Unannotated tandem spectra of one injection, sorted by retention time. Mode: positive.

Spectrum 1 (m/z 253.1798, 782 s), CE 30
77.844 = 75 | 79.927 = 81 | 209.284 = 100 |
231.709 = 67

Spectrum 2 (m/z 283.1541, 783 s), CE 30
53.032 = 83 | 67.967 = 91 | 79.870 = 79 |
80.071 = 80 | 91.074 = 82 | 98.118 = 89 |
106.006 = 84 | 112.015 = 84 | 123.078 = 83 |
127.013 = 82 | 134.014 = 89 | 144.844 = 89 |
154.065 = 100 | 154.081 = 87 | 154.893 = 79 |
176.806 = 80 | 188.980 = 86 | 207.047 = 84 |
207.828 = 97 | 253.747 = 85 | 276.011 = 78 |
277.097 = 81

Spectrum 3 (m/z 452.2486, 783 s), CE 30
62.436 = 76 | 89.059 = 100 | 126.421 = 85 |
133.087 = 74 | 133.786 = 70 | 163.562 = 68 |
207.748 = 67 | 239.149 = 78 | 289.592 = 82

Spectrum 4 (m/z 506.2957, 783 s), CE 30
59.060 = 41 | 88.112 = 100 | 97.065 = 36 |
346.425 = 34

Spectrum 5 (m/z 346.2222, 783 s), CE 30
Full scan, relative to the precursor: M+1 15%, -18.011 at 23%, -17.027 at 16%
65.339 = 94 | 74.096 = 100 | 259.205 = 94

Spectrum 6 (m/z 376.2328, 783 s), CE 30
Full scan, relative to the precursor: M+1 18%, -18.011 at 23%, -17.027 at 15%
78.945 = 34 | 88.112 = 100 | 228.815 = 40 |
271.165 = 43

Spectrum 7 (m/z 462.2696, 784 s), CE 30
88.112 = 100 | 137.925 = 73 | 145.848 = 62 |
368.654 = 59 | 382.187 = 63

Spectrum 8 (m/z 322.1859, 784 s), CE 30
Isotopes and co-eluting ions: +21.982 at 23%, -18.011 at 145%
52.136 = 89 | 66.582 = 91 | 144.441 = 97 |
279.549 = 100

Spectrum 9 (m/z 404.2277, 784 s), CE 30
63.053 = 33 | 88.112 = 100 | 144.966 = 36 |
146.157 = 40 | 260.972 = 35 | 330.834 = 36

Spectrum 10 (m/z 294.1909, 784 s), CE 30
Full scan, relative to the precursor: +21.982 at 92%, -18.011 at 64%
59.770 = 100 | 62.312 = 81 | 70.297 = 79 |
73.766 = 89

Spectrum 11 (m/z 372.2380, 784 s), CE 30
50.277 = 34 | 55.932 = 37 | 59.258 = 42 |
67.277 = 35 | 78.853 = 46 | 88.112 = 100 |
118.941 = 39 | 215.737 = 38

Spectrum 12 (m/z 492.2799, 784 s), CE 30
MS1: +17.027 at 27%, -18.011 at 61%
70.075 = 41 | 88.112 = 58 | 102.128 = 100 |
250.057 = 42 | 319.373 = 37 | 406.305 = 44

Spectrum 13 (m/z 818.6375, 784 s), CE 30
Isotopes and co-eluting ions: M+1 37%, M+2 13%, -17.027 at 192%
89.014 = 3 | 157.932 = 3 | 164.031 = 3 |
184.073 = 100 | 295.206 = 3 | 301.752 = 3 |
311.195 = 3 | 402.330 = 3 | 553.005 = 3 |
580.601 = 3 | 694.263 = 3 | 760.599 = 5

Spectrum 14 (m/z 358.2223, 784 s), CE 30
61.909 = 43 | 88.111 = 100 | 151.840 = 50 |
217.748 = 52

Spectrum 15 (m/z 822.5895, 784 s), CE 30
86.096 = 10 | 87.100 = 3 | 146.982 = 23 |
155.944 = 2 | 184.052 = 5 | 184.073 = 100 |
184.985 = 2 | 299.202 = 2 | 454.392 = 3 |
466.507 = 3 | 605.553 = 6 | 617.547 = 6 |
637.526 = 2 | 638.524 = 6 | 639.528 = 15 |
763.520 = 11 | 822.585 = 7

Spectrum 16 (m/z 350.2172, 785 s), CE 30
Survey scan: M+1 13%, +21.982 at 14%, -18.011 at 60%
54.384 = 99 | 73.236 = 94 | 96.720 = 86 |
127.760 = 96 | 221.591 = 100 | 259.781 = 92

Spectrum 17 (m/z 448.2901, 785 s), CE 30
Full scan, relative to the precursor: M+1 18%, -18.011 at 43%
64.046 = 25 | 88.112 = 100 | 140.117 = 28 |
185.117 = 28 | 349.314 = 27

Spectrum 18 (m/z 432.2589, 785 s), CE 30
88.112 = 100 | 99.044 = 27 | 130.062 = 25 |
386.150 = 30

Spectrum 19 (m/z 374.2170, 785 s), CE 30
74.096 = 72 | 88.112 = 100 | 107.011 = 48 |
113.059 = 54 | 131.011 = 45 | 356.417 = 47

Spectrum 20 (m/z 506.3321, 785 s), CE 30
88.112 = 100 | 95.085 = 49 | 97.064 = 48 |
125.010 = 52

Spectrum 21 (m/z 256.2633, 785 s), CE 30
58.149 = 16 | 61.797 = 15 | 70.842 = 12 |
79.521 = 13 | 86.037 = 13 | 94.261 = 12 |
99.440 = 12 | 157.158 = 12 | 256.263 = 100

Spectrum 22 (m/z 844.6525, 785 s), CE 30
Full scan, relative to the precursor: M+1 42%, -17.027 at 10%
184.052 = 4 | 184.073 = 100 | 219.183 = 2 |
291.692 = 2 | 496.417 = 2 | 661.511 = 3 |
703.350 = 2 | 786.598 = 4

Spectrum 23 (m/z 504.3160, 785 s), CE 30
56.052 = 69 | 88.112 = 100 | 105.861 = 58 |
123.092 = 58 | 223.087 = 62 | 226.199 = 65

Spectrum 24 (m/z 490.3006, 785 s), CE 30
52.985 = 44 | 60.572 = 34 | 67.773 = 41 |
79.420 = 40 | 88.112 = 100 | 92.532 = 40 |
103.442 = 42 | 295.514 = 44 | 395.187 = 46

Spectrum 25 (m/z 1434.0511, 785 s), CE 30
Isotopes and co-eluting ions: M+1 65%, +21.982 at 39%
294.682 = 15 | 328.818 = 16 | 359.910 = 15 |
563.504 = 100 | 564.504 = 53 | 589.517 = 92 |
590.521 = 71 | 1168.527 = 19 | 1321.603 = 18

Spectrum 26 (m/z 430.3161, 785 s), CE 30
61.074 = 44 | 68.034 = 40 | 73.500 = 43 |
88.112 = 100 | 159.717 = 48 | 174.358 = 46 |
362.620 = 43

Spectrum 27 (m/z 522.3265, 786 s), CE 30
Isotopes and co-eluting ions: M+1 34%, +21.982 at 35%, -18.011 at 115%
59.467 = 98 | 84.298 = 86 | 112.589 = 90 |
134.156 = 78 | 182.535 = 100 | 371.405 = 90 |
411.523 = 78

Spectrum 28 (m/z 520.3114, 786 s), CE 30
103.331 = 19 | 108.274 = 19 | 250.253 = 100 |
268.264 = 30 | 314.668 = 21

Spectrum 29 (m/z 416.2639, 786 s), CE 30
88.112 = 100 | 102.128 = 83 | 254.822 = 75 |
292.009 = 86 | 336.919 = 72

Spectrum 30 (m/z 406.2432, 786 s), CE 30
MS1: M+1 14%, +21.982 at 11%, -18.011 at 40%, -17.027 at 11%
65.709 = 93 | 67.775 = 100 | 81.589 = 90 |
110.283 = 77 | 147.739 = 98 | 184.556 = 89 |
200.134 = 82 | 275.483 = 89 | 278.996 = 97 |
323.557 = 83 | 325.496 = 85

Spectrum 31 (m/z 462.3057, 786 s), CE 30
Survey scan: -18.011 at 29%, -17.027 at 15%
52.999 = 70 | 73.950 = 76 | 88.112 = 100 |
99.043 = 76 | 393.033 = 79

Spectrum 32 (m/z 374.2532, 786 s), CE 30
87.936 = 61 | 88.111 = 100 | 123.080 = 75 |
227.039 = 65

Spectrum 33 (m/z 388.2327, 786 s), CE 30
58.372 = 29 | 70.123 = 24 | 88.112 = 100 |
156.919 = 23 | 386.281 = 26

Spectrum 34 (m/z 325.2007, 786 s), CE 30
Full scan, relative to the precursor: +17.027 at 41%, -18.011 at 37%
80.970 = 78 | 89.103 = 69 | 123.080 = 100 |
264.995 = 83

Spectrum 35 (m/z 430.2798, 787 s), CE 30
54.123 = 35 | 88.112 = 100 | 100.380 = 37 |
145.740 = 40 | 250.418 = 37

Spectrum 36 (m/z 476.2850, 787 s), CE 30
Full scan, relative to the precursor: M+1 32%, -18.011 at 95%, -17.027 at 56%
57.607 = 84 | 67.231 = 80 | 101.387 = 82 |
200.038 = 84 | 224.684 = 80 | 274.864 = 100 |
299.912 = 76

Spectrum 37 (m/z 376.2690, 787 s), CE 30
70.117 = 31 | 85.375 = 32 | 88.112 = 100 |
89.846 = 30 | 97.065 = 39 | 208.783 = 31

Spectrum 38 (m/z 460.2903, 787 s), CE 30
65.464 = 38 | 87.557 = 37 | 119.086 = 39 |
159.066 = 100 | 206.445 = 39 | 236.364 = 34 |
328.534 = 33

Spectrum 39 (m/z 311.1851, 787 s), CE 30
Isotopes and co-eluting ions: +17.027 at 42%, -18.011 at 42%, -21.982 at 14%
51.176 = 90 | 59.760 = 82 | 60.720 = 100 |
62.258 = 99 | 71.605 = 88 | 131.885 = 95 |
170.524 = 93

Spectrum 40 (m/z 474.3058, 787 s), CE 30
59.041 = 83 | 68.153 = 96 | 88.112 = 100 |
147.630 = 91

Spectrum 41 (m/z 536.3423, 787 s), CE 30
65.033 = 84 | 158.614 = 100 | 172.569 = 77 |
190.852 = 78 | 337.543 = 88 | 464.475 = 87

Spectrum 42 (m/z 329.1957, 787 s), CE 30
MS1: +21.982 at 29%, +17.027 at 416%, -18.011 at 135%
110.832 = 100

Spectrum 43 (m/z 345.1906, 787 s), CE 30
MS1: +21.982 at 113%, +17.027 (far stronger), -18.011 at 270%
65.080 = 88 | 123.081 = 100 | 245.753 = 90 |
271.741 = 89

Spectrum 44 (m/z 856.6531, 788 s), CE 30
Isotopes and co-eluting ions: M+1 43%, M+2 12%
100.910 = 2 | 179.950 = 2 | 184.052 = 4 |
184.073 = 100 | 495.212 = 2 | 798.600 = 7

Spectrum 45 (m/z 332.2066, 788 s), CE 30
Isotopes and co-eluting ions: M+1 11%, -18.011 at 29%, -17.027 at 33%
52.598 = 85 | 88.112 = 100 | 111.081 = 76 |
112.251 = 81 | 179.126 = 74

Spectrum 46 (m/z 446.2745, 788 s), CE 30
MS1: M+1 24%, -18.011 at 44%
69.763 = 62 | 70.397 = 58 | 72.679 = 58 |
84.166 = 76 | 88.112 = 100 | 101.354 = 77 |
143.171 = 58 | 330.263 = 64 | 368.470 = 64

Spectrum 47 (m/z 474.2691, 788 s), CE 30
52.051 = 93 | 60.280 = 97 | 62.363 = 90 |
111.172 = 96 | 219.504 = 91 | 219.802 = 87 |
274.861 = 100

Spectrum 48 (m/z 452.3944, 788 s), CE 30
68.303 = 100 | 80.139 = 93 | 97.064 = 90 |
411.565 = 92

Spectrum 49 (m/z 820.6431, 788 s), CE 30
86.096 = 27 | 95.085 = 5 | 109.101 = 3 |
146.982 = 100 | 184.073 = 17 | 465.240 = 6 |
605.551 = 5 | 615.535 = 27 | 616.536 = 5 |
637.516 = 82 | 638.523 = 12 | 719.670 = 3 |
761.349 = 5 | 761.509 = 36 | 762.504 = 4

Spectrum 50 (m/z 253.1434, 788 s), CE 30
60.040 = 91 | 181.595 = 95 | 241.429 = 100 |
248.225 = 90

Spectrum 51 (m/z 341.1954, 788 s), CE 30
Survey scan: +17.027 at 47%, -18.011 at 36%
51.818 = 84 | 52.639 = 84 | 75.457 = 98 |
77.892 = 90 | 140.873 = 83 | 154.014 = 100

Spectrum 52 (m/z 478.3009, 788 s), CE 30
88.112 = 100 | 249.982 = 19 | 327.898 = 25 |
373.919 = 19 | 436.439 = 21

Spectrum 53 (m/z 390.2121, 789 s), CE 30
55.858 = 10 | 149.023 = 100 | 167.034 = 10

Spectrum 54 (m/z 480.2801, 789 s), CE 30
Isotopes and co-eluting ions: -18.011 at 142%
51.630 = 84 | 52.021 = 90 | 260.133 = 100

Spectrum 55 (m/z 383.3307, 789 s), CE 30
54.013 = 19 | 63.004 = 20 | 264.109 = 20 |
279.991 = 21 | 374.110 = 24 | 383.331 = 100

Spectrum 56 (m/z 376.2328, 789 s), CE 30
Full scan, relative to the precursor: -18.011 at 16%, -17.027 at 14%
51.068 = 46 | 88.112 = 100 | 111.867 = 46 |
115.076 = 48 | 157.084 = 49 | 230.164 = 54 |
313.009 = 56

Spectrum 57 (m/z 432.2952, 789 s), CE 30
75.018 = 38 | 88.112 = 100 | 91.111 = 44 |
426.441 = 40

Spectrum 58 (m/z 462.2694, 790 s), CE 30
53.042 = 75 | 57.956 = 64 | 73.877 = 64 |
88.112 = 100 | 95.085 = 69 | 107.978 = 60 |
127.158 = 69 | 192.901 = 62 | 340.058 = 62

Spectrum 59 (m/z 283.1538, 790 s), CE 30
51.624 = 89 | 58.799 = 100 | 71.403 = 91 |
101.746 = 79 | 154.868 = 88

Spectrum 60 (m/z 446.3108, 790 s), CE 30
72.878 = 44 | 79.630 = 40 | 88.112 = 100 |
225.396 = 42

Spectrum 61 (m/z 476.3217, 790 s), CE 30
59.163 = 71 | 67.443 = 69 | 121.101 = 100 |
213.545 = 65 | 289.049 = 69

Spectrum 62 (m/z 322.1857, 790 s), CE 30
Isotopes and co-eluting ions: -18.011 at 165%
57.306 = 86 | 58.029 = 100 | 63.916 = 88 |
146.992 = 90

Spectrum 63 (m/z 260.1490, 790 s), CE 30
58.354 = 95 | 65.663 = 91 | 66.320 = 98 |
185.762 = 96 | 192.288 = 98 | 204.986 = 100

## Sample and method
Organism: Caenorhabditis elegans
Mass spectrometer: Thermo Orbitrap ID-X Tribrid
Sample: material: whole worms (day 1 adults); genotype: osm-8(dr170) mutant; time: day 1 adult; medium: NGM plates with OP50, 51 mM NaCl; method: positive mode lipidomics, C18; chromatography: Reversed phase; Thermo Accucore Vanquish C18+ UHPLC (100 x 2.1mm, 1.5um)
Title: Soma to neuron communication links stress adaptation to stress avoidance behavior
